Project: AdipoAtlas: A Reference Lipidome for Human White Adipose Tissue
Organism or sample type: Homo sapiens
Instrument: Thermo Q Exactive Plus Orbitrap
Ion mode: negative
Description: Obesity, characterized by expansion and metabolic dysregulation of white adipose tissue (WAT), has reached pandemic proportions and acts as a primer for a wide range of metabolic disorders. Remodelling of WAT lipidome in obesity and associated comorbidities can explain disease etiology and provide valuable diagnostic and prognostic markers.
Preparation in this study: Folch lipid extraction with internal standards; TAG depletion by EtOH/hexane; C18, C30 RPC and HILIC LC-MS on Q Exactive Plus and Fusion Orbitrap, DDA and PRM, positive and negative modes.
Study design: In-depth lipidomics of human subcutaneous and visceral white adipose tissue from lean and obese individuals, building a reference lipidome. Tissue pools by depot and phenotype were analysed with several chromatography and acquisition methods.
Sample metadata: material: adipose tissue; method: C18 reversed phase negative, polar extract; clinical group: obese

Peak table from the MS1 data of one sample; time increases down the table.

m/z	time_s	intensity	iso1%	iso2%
521.913	1184	3.9e4	41	-
622.578	1184	1.2e6	43	10
440.889	1184	8.6e4	-	-
400.909	1184	6.3e4	-	-
296.890	1184	4.5e4	-	-
452.923	1185	6.0e5	-	-
582.881	1185	2.1e5	12	-
100.905	1185	2.0e5	-	-
240.929	1185	8.5e4	-	-
468.896	1185	7.5e4	-	-
639.568	1185	5.1e4	49	-
444.891	1185	4.5e4	-	-
604.872	1185	4.3e4	-	-
318.952	1185	3.8e4	-	-
306.919	1185	2.9e5	4	-
588.898	1185	2.5e5	-	-
374.906	1185	1.6e5	-	-
442.894	1185	1.4e5	-	-
322.904	1185	1.2e5	-	-
650.868	1185	1.1e5	-	-
368.889	1185	9.9e4	-	-
674.609	1185	7.0e4	-	-
613.552	1185	6.8e4	-	-
718.855	1185	6.7e4	-	-
536.884	1185	6.3e4	-	-
805.645	1185	5.1e4	-	-
526.866	1185	4.5e4	-	-
401.925	1185	4.1e4	-	-
190.928	1185	3.8e4	-	-
462.880	1185	3.8e4	-	-
520.910	1186	3.7e5	-	-
656.885	1186	9.5e4	-	-
644.851	1186	4.7e4	-	-
614.546	1186	4.8e4	55	-
508.876	1187	7.7e4	-	-
576.864	1187	6.2e4	-	-
1263.830	1187	5.7e4	-	-
316.887	1187	4.1e4	-	-
197.963	1187	4.1e4	-	-
238.932	1188	2.5e5	-	-
254.917	1188	1.6e5	-	-
818.647	1188	2.2e5	-	-
100.904	1188	1.5e5	-	-
333.938	1188	5.5e4	-	-
572.851	1188	5.2e4	-	-
953.618	1188	4.6e4	70	-
646.856	1188	4.3e4	-	-
742.539	1188	4.0e4	48	-
885.631	1189	1.0e5	55	18
578.869	1189	7.2e4	-	-
1264.833	1189	4.1e4	39	-
102.902	1190	9.0e4	-	-
376.903	1190	5.1e4	-	-
160.935	1190	3.8e4	-	-
654.560	1191	8.6e4	-	-
817.644	1192	3.9e5	-	-
664.589	1192	3.5e5	48	-
1084.712	1192	5.2e4	-	-
846.668	1192	4.3e4	-	-
248.900	1192	4.2e4	-	-
728.560	1193	4.6e5	42	11
1016.725	1193	1.4e5	-	-
796.547	1193	9.7e4	46	-
239.060	1193	4.8e4	-	-
504.864	1194	6.7e4	-	-
132.870	1194	5.4e4	-	-
864.535	1195	4.4e4	-	-
352.912	1195	4.3e4	-	-
1152.762	1195	1.1e5	66	-
845.666	1195	1.1e5	-	-
912.651	1195	1.0e5	24	-
1017.728	1195	8.8e4	-	-
819.650	1195	6.7e4	-	-
778.576	1195	6.4e4	-	-
805.583	1195	4.5e4	-	-
980.638	1195	4.4e4	-	-
708.598	1196	1.3e5	-	-
510.881	1196	1.1e5	-	-
300.902	1196	6.9e4	-	-
759.595	1196	4.4e4	-	-
119.947	1196	4.0e4	-	-
436.877	1196	6.9e4	-	-
644.597	1196	5.4e4	-	-
390.892	1197	7.1e4	-	-
385.939	1197	6.5e4	-	-
265.950	1197	4.1e4	-	-
308.916	1197	9.5e4	-	-
566.903	1198	4.9e4	-	-
1047.622	1198	4.5e4	-	-
680.575	1198	7.7e5	49	26
843.660	1198	6.3e5	52	-
707.594	1198	2.7e5	-	-
816.612	1198	2.2e5	43	-
911.647	1198	1.5e5	-	-
758.591	1198	9.2e4	-	-
716.600	1198	9.2e4	50	-
979.634	1198	8.1e4	-	-
804.580	1198	7.3e4	-	-
498.916	1198	6.9e4	22	-
123.009	1198	4.9e4	-	-
884.600	1198	4.5e4	-	-
790.597	1199	4.0e4	54	-
628.544	1204	1.2e5	40	29
990.709	1204	1.1e5	-	-
638.573	1205	8.1e5	45	10
134.865	1205	1.1e6	-	-
925.663	1208	9.3e5	60	16
993.650	1208	3.8e5	60	-
654.560	1208	3.3e5	52	26
1061.637	1208	1.9e5	-	-
750.544	1208	1.4e5	51	16
1129.624	1208	9.0e4	-	-
700.529	1208	7.5e4	34	-
987.633	1208	6.8e4	48	-
818.628	1208	6.5e4	-	-
991.713	1208	6.0e4	-	-
732.576	1208	5.5e4	59	-
690.585	1208	5.5e4	-	-
1123.607	1208	5.4e4	53	-
102.854	1208	4.3e4	-	-
847.646	1209	1.0e5	54	-
968.711	1209	8.6e4	-	-
797.651	1209	8.5e4	-	-
983.621	1209	4.3e4	63	42
1062.641	1211	9.9e4	34	-
915.634	1211	7.7e4	-	-
995.656	1211	7.0e4	30	-
1130.628	1211	5.7e4	-	-
969.714	1211	5.4e4	-	-
798.655	1211	5.3e4	28	-
792.613	1211	5.3e4	57	-
1055.620	1211	4.8e4	-	-
922.660	1211	4.7e4	54	-
928.673	1211	3.8e4	-	-
854.673	1211	2.4e5	53	19
1197.612	1211	5.2e4	-	-
819.632	1211	3.8e4	-	-
134.865	1212	1.0e6	-	-
135.011	1213	7.4e4	-	-
134.865	1216	9.9e5	-	-
134.865	1219	9.8e5	-	-
115.021	1219	9.5e4	-	-
636.594	1219	8.4e4	46	-
1036.625	1219	7.7e4	-	-
771.635	1220	8.2e4	-	-
710.630	1220	5.2e4	50	-
1104.612	1220	3.9e4	-	-
860.638	1221	4.3e4	-	-
822.634	1221	4.2e4	-	-
969.640	1222	5.0e4	-	-
679.607	1222	1.2e5	20	-
834.669	1222	1.1e5	-	-
134.865	1223	9.7e5	-	-
961.617	1223	4.7e4	60	-
899.647	1224	7.2e5	52	15
828.657	1224	4.1e5	50	17
967.634	1224	2.9e5	63	-
678.604	1224	2.7e5	-	-
1035.621	1224	1.5e5	-	-
821.631	1224	1.0e5	-	-
871.691	1224	9.3e4	68	-
896.645	1224	7.6e4	-	-
772.639	1224	5.5e4	-	-
889.618	1224	4.5e4	-	-
897.648	1226	4.5e4	-	-
705.623	1227	5.7e4	-	-
1103.609	1228	6.6e4	-	-
239.060	1228	5.5e4	-	-
704.620	1228	1.1e5	-	-
248.960	1229	1.3e6	-	-
160.976	1229	1.6e5	-	-
160.976	1232	1.6e5	-	-
160.976	1235	1.6e5	-	-
134.865	1236	1.2e6	-	-
1092.769	1236	5.8e4	71	-
1383.872	1236	4.0e4	61	-
676.625	1236	1.2e6	48	11
652.589	1236	2.7e5	43	-
666.596	1236	1.6e5	-	-
693.614	1236	5.9e4	49	-
642.560	1236	5.8e4	39	30
860.695	1236	5.6e4	27	-
744.555	1236	5.0e4	40	-
160.976	1238	1.8e5	-	-
859.686	1238	7.9e4	-	-
668.593	1238	4.1e4	54	-
678.604	1240	1.0e6	48	9
668.575	1240	2.2e5	45	30
695.594	1242	7.1e4	46	-
160.976	1242	1.6e5	-	-
667.599	1248	1.0e5	43	-
624.594	1248	5.4e4	39	-
711.558	1248	5.1e4	43	-
640.580	1248	2.5e5	46	26
132.870	1250	5.2e4	-	-
859.686	1250	4.4e4	-	-
1180.793	1251	8.2e4	71	-
834.680	1251	4.4e4	-	-
845.675	1255	1.1e6	-	-
682.591	1255	6.4e5	-	-
